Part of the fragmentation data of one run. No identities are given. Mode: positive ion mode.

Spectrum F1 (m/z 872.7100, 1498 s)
big peaks (above 50% of base peak): m/z 184.036
small peaks (below 15%): m/z 608.603 / 812.611 / 854.886 / 855.722

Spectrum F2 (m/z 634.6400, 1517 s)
big peaks (above 50% of base peak): m/z 264.269 / 265.272
mid-size peaks (15-50%): m/z 266.281 / 282.280 / 283.283 / 616.639
small peaks (below 15%): m/z 252.269 / 253.273 / 284.288 / 368.390 / 369.393 / 615.628 / 634.646

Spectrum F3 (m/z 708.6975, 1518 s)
big peaks (above 50% of base peak): m/z 632.686 / 650.647 / 690.745
mid-size peaks (15-50%): m/z 691.662
small peaks (below 15%): m/z 411.426 / 451.281 / 452.463 / 579.583 / 648.521 / 651.587 / 654.536 / 662.820 / 663.641 / 672.589 / 673.594 / 689.767

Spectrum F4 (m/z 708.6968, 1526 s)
big peaks (above 50% of base peak): m/z 690.719
mid-size peaks (15-50%): m/z 650.566 / 663.285 / 689.849 / 691.502
small peaks (below 15%): m/z 311.238 / 339.299 / 341.042 / 342.112 / 353.787 / 367.115 / 409.379 / 411.338 / 436.344 / 441.344 / 442.278 / 464.489 / 508.465 / 521.398 / 562.537 / 581.441 / 607.348 / 621.282 / 623.353 / 632.647 / 645.299 / 647.813 / 648.524 / 649.435 / 651.330 / 652.501 / 664.489 / 665.417 / 672.634 / 673.661 / 681.599

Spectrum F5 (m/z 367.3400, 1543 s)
big peaks (above 50% of base peak): m/z 145.132 / 349.249
mid-size peaks (15-50%): m/z 133.083 / 147.133 / 159.131 / 161.139 / 173.168 / 175.189 / 187.119 / 199.207 / 201.201 / 219.224 / 227.207 / 241.214 / 255.298 / 259.215 / 273.300 / 285.257 / 307.206 / 309.183 / 311.300 / 325.250 / 331.367
small peaks (below 15%): m/z 105.121 / 117.092 / 123.161 / 137.152 / 179.147 / 193.185 / 215.209 / 237.155 / 257.319 / 271.226 / 301.305 / 321.240 / 350.267

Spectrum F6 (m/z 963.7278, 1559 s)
big peaks (above 50% of base peak): m/z 655.586
mid-size peaks (15-50%): m/z 291.236 / 347.274 / 945.852
small peaks (below 15%): m/z 927.865 / 946.899

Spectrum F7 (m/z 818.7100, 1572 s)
big peaks (above 50% of base peak): m/z 801.781
mid-size peaks (15-50%): m/z 520.495 / 521.483 / 600.594 / 601.576
small peaks (below 15%): m/z 518.528 / 519.511 / 522.502 / 523.507 / 599.584 / 603.568 / 783.787 / 800.963

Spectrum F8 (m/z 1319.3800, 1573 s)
big peaks (above 50% of base peak): m/z 1259.563 / 1275.065 / 1301.186 / 1302.248
mid-size peaks (15-50%): m/z 537.269 / 608.371 / 639.435 / 779.213 / 822.889 / 858.852 / 913.853 / 921.759 / 925.030 / 936.991 / 948.804 / 950.941 / 985.181 / 1070.147 / 1081.588 / 1096.157 / 1097.268 / 1101.438 / 1156.947 / 1174.510 / 1187.960 / 1199.198 / 1202.616 / 1247.315 / 1258.589 / 1261.181 / 1262.422 / 1276.691 / 1281.226 / 1283.061 / 1287.192 / 1302.967

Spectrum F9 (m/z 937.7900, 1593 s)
big peaks (above 50% of base peak): m/z 311.295
mid-size peaks (15-50%): m/z 95.085 / 112.882 / 165.988 / 171.879 / 250.878 / 253.291 / 283.264 / 291.235 / 312.300 / 338.160 / 400.250 / 404.934 / 454.422 / 919.943

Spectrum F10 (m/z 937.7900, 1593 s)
big peaks (above 50% of base peak): m/z 937.801
small peaks (below 15%): m/z 283.342 / 347.323 / 599.477 / 601.738 / 603.237 / 607.558 / 621.451 / 623.510 / 628.766 / 629.573 / 631.598 / 633.725 / 635.651 / 636.720 / 639.336 / 655.571 / 656.602 / 657.518 / 659.510 / 663.776 / 664.648 / 669.467 / 670.630 / 685.480 / 695.016 / 877.745 / 879.969 / 893.196 / 899.978 / 900.880 / 901.761 / 902.781 / 919.176 / 919.946 / 920.872

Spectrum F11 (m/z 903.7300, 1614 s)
big peaks (above 50% of base peak): m/z 622.578 / 624.491
mid-size peaks (15-50%): m/z 619.756 / 620.731 / 621.678 / 623.512
small peaks (below 15%): m/z 598.607 / 599.633 / 600.609 / 602.643 / 625.489

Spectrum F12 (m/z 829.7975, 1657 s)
big peaks (above 50% of base peak): m/z 570.711 / 571.485
mid-size peaks (15-50%): m/z 523.607 / 524.494
small peaks (below 15%): m/z 812.794 / 813.815

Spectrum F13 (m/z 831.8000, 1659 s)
big peaks (above 50% of base peak): m/z 571.599 / 572.536
mid-size peaks (15-50%): m/z 524.520 / 525.495 / 570.617
small peaks (below 15%): m/z 523.493 / 549.504 / 575.518 / 603.567 / 813.806 / 814.835

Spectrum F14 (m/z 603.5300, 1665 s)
big peaks (above 50% of base peak): m/z 265.303
mid-size peaks (15-50%): m/z 247.304 / 263.307 / 264.292 / 266.299 / 319.353 / 320.328 / 321.341 / 339.354 / 528.572 / 529.577 / 546.588
small peaks (below 15%): m/z 135.147 / 136.145 / 137.170 / 147.158 / 149.180 / 151.190 / 153.199 / 161.195 / 163.164 / 177.218 / 191.227 / 245.310 / 246.279 / 302.375 / 322.291 / 323.331 / 337.358 / 338.364 / 340.342 / 510.561 / 511.569 / 545.622 / 547.594 / 584.593

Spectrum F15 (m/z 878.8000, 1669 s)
big peaks (above 50% of base peak): m/z 597.552 / 599.558 / 623.597
mid-size peaks (15-50%): m/z 577.589 / 578.595 / 579.625 / 580.602 / 603.614 / 604.593 / 605.644 / 861.882
small peaks (below 15%): m/z 575.554 / 576.553 / 581.635 / 601.702 / 602.595 / 625.689 / 843.934

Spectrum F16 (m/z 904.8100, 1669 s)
big peaks (above 50% of base peak): m/z 623.603 / 625.621
mid-size peaks (15-50%): m/z 603.648 / 888.037
small peaks (below 15%): m/z 601.641 / 602.627 / 604.640 / 605.659 / 606.645 / 607.651 / 621.701 / 649.600

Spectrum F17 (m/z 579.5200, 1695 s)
big peaks (above 50% of base peak): m/z 239.304 / 265.328 / 266.288
mid-size peaks (15-50%): m/z 135.156 / 240.274 / 247.282 / 248.291 / 313.336 / 314.334 / 321.347 / 322.369 / 504.565
small peaks (below 15%): m/z 123.162 / 124.143 / 136.152 / 139.142 / 163.211 / 164.209 / 165.213 / 177.228 / 267.274 / 522.674

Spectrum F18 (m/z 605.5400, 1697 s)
big peaks (above 50% of base peak): m/z 265.328 / 266.278
mid-size peaks (15-50%): m/z 248.298 / 321.343 / 339.361 / 340.348 / 530.578
small peaks (below 15%): m/z 135.143 / 136.145 / 137.161 / 153.139 / 163.200 / 165.213 / 177.211 / 191.211 / 249.297 / 263.319 / 267.268 / 319.311 / 320.301 / 322.337 / 323.329 / 341.340 / 342.342 / 512.596 / 531.584 / 548.606 / 586.622

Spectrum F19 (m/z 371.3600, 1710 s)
big peaks (above 50% of base peak): m/z 244.279 / 258.275 / 260.286 / 288.316
mid-size peaks (15-50%): m/z 161.211 / 163.205 / 190.242 / 201.234 / 202.226 / 203.249 / 204.231 / 206.247 / 215.208 / 216.216 / 220.258 / 229.207 / 230.253 / 233.263 / 234.258 / 243.291 / 246.270 / 248.297 / 257.280 / 259.283 / 273.316 / 274.285 / 286.288 / 287.300 / 300.320 / 314.330
small peaks (below 15%): m/z 188.234 / 217.234 / 245.261 / 247.284 / 262.284 / 272.304

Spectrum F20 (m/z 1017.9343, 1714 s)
big peaks (above 50% of base peak): m/z 369.339 / 649.612
mid-size peaks (15-50%): m/z 647.629
small peaks (below 15%): m/z 493.452 / 565.504 / 729.684 / 737.717

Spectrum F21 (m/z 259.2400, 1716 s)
big peaks (above 50% of base peak): m/z 147.111 / 203.213
mid-size peaks (15-50%): m/z 95.132 / 109.124 / 119.152 / 121.157 / 133.152 / 149.145 / 161.142 / 163.202 / 175.153 / 189.191 / 231.204
small peaks (below 15%): m/z 81.102 / 107.111 / 123.142 / 135.109 / 151.147 / 162.203 / 176.191 / 202.250

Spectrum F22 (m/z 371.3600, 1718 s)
big peaks (above 50% of base peak): m/z 244.232 / 258.242 / 260.259 / 288.308
mid-size peaks (15-50%): m/z 135.149 / 136.143 / 147.135 / 148.126 / 149.120 / 150.139 / 161.159 / 163.189 / 175.154 / 176.149 / 189.179 / 190.173 / 203.200 / 204.213 / 205.206 / 206.236 / 215.212 / 216.226 / 217.216 / 219.254 / 220.282 / 229.225 / 230.231 / 234.280 / 243.275 / 245.251 / 248.289 / 257.258 / 259.247 / 261.293 / 274.301 / 314.332

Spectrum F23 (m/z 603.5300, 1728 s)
big peaks (above 50% of base peak): m/z 265.233
mid-size peaks (15-50%): m/z 247.275 / 321.310 / 339.284 / 529.553
small peaks (below 15%): m/z 135.096 / 149.137 / 151.147 / 163.125 / 165.179 / 547.614

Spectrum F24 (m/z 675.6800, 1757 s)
big peaks (above 50% of base peak): m/z 305.256 / 306.270
mid-size peaks (15-50%): m/z 307.305

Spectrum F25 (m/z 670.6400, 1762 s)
big peaks (above 50% of base peak): m/z 652.678
mid-size peaks (15-50%): m/z 283.280 / 284.300 / 285.312 / 303.250 / 312.348 / 313.356 / 369.377 / 370.336 / 371.342 / 634.747 / 653.638
small peaks (below 15%): m/z 355.434 / 397.481 / 411.301 / 427.235 / 429.389 / 439.248 / 453.482 / 467.120 / 504.091 / 523.535 / 532.518 / 551.639 / 555.574 / 593.683 / 594.605 / 597.511 / 608.192 / 610.432 / 612.476 / 613.395 / 624.647 / 635.648 / 642.901 / 662.027

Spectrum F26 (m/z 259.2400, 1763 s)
big peaks (above 50% of base peak): m/z 133.092 / 147.112 / 203.202
mid-size peaks (15-50%): m/z 95.127 / 109.134 / 149.169 / 161.171 / 163.154 / 175.180 / 177.120 / 189.155 / 217.205
small peaks (below 15%): m/z 105.063 / 111.119 / 119.084 / 148.160 / 151.173 / 162.174 / 185.087 / 241.270

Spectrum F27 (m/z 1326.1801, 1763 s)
big peaks (above 50% of base peak): m/z 1296.346
mid-size peaks (15-50%): m/z 673.669 / 674.811 / 675.826 / 734.548 / 863.452 / 865.768 / 882.670 / 1025.694 / 1240.271 / 1262.671 / 1263.709 / 1267.972 / 1270.267 / 1272.232 / 1273.535 / 1279.151 / 1302.272 / 1308.370 / 1317.051
small peaks (below 15%): m/z 430.476 / 463.296 / 501.400 / 765.667 / 1007.515 / 1074.344 / 1195.215 / 1280.541 / 1288.600 / 1297.076 / 1313.051

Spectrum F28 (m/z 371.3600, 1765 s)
big peaks (above 50% of base peak): m/z 244.226 / 258.279 / 260.286
mid-size peaks (15-50%): m/z 95.116 / 135.133 / 136.108 / 147.151 / 148.157 / 149.141 / 150.112 / 161.162 / 162.180 / 163.159 / 175.184 / 176.174 / 189.190 / 190.180 / 202.170 / 203.205 / 204.210 / 205.232 / 215.196 / 216.211 / 217.156 / 220.212 / 230.193 / 234.237 / 243.209 / 245.244 / 248.282 / 257.261 / 259.272 / 274.306 / 287.288 / 288.276 / 289.267

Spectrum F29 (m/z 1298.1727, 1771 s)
big peaks (above 50% of base peak): m/z 1298.168
small peaks (below 15%): m/z 357.233 / 383.032 / 399.207 / 673.895 / 863.975 / 938.136 / 961.950 / 963.901 / 974.095 / 977.968 / 1014.009 / 1019.604 / 1039.517 / 1041.921 / 1046.161 / 1064.857 / 1069.264 / 1103.250 / 1124.331 / 1142.507 / 1162.616 / 1167.555 / 1182.203 / 1213.451 / 1233.019 / 1238.155 / 1240.782 / 1241.415 / 1249.128 / 1253.642 / 1263.545 / 1267.962 / 1279.213 / 1280.220 / 1281.279

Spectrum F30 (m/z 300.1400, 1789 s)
big peaks (above 50% of base peak): m/z 199.105 / 282.267 / 283.229
mid-size peaks (15-50%): m/z 200.101
small peaks (below 15%): m/z 169.141 / 195.152 / 209.104 / 211.217 / 212.190 / 223.238 / 224.240 / 226.135 / 240.254 / 242.127 / 243.180 / 244.107 / 254.302 / 257.253 / 258.321 / 264.267 / 265.259

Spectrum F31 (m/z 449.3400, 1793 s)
big peaks (above 50% of base peak): m/z 431.378
mid-size peaks (15-50%): m/z 290.156 / 291.252 / 335.205 / 389.226 / 391.215 / 413.381 / 432.418
small peaks (below 15%): m/z 123.139 / 133.087 / 142.189 / 177.180 / 237.201 / 239.199 / 277.248 / 289.274 / 308.220 / 309.229 / 319.238 / 343.111 / 346.308 / 349.216 / 351.320 / 361.030 / 364.956 / 367.224 / 369.261 / 371.244 / 375.208 / 377.353 / 387.400 / 390.468 / 403.387 / 405.329 / 407.239 / 440.412

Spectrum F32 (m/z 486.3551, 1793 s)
big peaks (above 50% of base peak): m/z 142.938 / 187.132 / 255.233 / 283.264 / 311.293 / 343.130 / 343.222
mid-size peaks (15-50%): m/z 109.102 / 141.928 / 213.164 / 223.099 / 265.141 / 303.162 / 327.844 / 329.176 / 354.174 / 428.037 / 439.688

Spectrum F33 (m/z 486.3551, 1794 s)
big peaks (above 50% of base peak): m/z 399.218 / 468.407
mid-size peaks (15-50%): m/z 401.190 / 426.279 / 469.279
small peaks (below 15%): m/z 191.177 / 227.205 / 234.276 / 236.952 / 240.115 / 256.258 / 283.236 / 311.230 / 315.300 / 343.042 / 354.412 / 367.339 / 409.279 / 410.264 / 412.198 / 423.290 / 427.217 / 428.118 / 428.923 / 450.284 / 451.311 / 458.337 / 459.420 / 467.370

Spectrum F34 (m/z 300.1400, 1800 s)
big peaks (above 50% of base peak): m/z 199.148 / 282.090 / 283.127
mid-size peaks (15-50%): m/z 200.141
small peaks (below 15%): m/z 128.059 / 151.185 / 154.123 / 155.126 / 168.132 / 169.204 / 212.219 / 215.111 / 223.012 / 225.127 / 238.274 / 240.262 / 242.172 / 243.239 / 247.287 / 253.144 / 254.208 / 255.213 / 256.159 / 258.239 / 259.090 / 264.227 / 265.169 / 268.142 / 273.179

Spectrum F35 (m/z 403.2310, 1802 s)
big peaks (above 50% of base peak): m/z 283.297
mid-size peaks (15-50%): m/z 284.260 / 329.096
small peaks (below 15%): m/z 384.280 / 385.265

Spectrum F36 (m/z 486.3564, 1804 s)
big peaks (above 50% of base peak): m/z 283.264
mid-size peaks (15-50%): m/z 101.059 / 112.992 / 123.041 / 166.028 / 211.221 / 229.287 / 231.135 / 255.228 / 273.326 / 286.805 / 304.802 / 311.292 / 343.129 / 351.178 / 468.276

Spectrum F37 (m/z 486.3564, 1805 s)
big peaks (above 50% of base peak): m/z 399.264 / 468.393
mid-size peaks (15-50%): m/z 401.151 / 469.345
small peaks (below 15%): m/z 281.328 / 283.341 / 300.215 / 355.328 / 368.399 / 398.302 / 404.115 / 423.370 / 425.659 / 426.386 / 427.371 / 428.367 / 441.939 / 450.374 / 451.406 / 459.339 / 477.403

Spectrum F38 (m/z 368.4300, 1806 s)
big peaks (above 50% of base peak): m/z 350.275 / 351.274
mid-size peaks (15-50%): m/z 106.080 / 283.086 / 307.267 / 308.232 / 309.136 / 327.100
small peaks (below 15%): m/z 88.119 / 103.096 / 116.962 / 138.145 / 175.173 / 193.047 / 228.250 / 236.990 / 238.121 / 255.172 / 256.183 / 268.094 / 280.210 / 281.162 / 284.143 / 295.258 / 296.141 / 306.077 / 310.219 / 311.183 / 322.255 / 323.313 / 324.295 / 325.194 / 326.359 / 332.239 / 333.303 / 340.285

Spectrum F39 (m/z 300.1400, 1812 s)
big peaks (above 50% of base peak): m/z 199.044 / 282.152 / 283.092
mid-size peaks (15-50%): m/z 200.105 / 240.222
small peaks (below 15%): m/z 109.134 / 112.102 / 123.137 / 135.997 / 143.023 / 155.151 / 184.088 / 188.145 / 211.231 / 215.133 / 218.188 / 223.160 / 225.173 / 226.239 / 229.163 / 237.295 / 238.058 / 239.280 / 241.243 / 242.150 / 243.222 / 244.017 / 253.169 / 254.228 / 255.215 / 256.220 / 258.137 / 264.266 / 265.262 / 268.319 / 272.144

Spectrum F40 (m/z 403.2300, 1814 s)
big peaks (above 50% of base peak): m/z 283.318
mid-size peaks (15-50%): m/z 284.290 / 329.180
small peaks (below 15%): m/z 384.346 / 385.322

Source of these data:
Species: Homo sapiens
MS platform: LTQ Velos ETD
Method: LC-MS/MS lipidomics, positive mode
Material: blood plasma
Data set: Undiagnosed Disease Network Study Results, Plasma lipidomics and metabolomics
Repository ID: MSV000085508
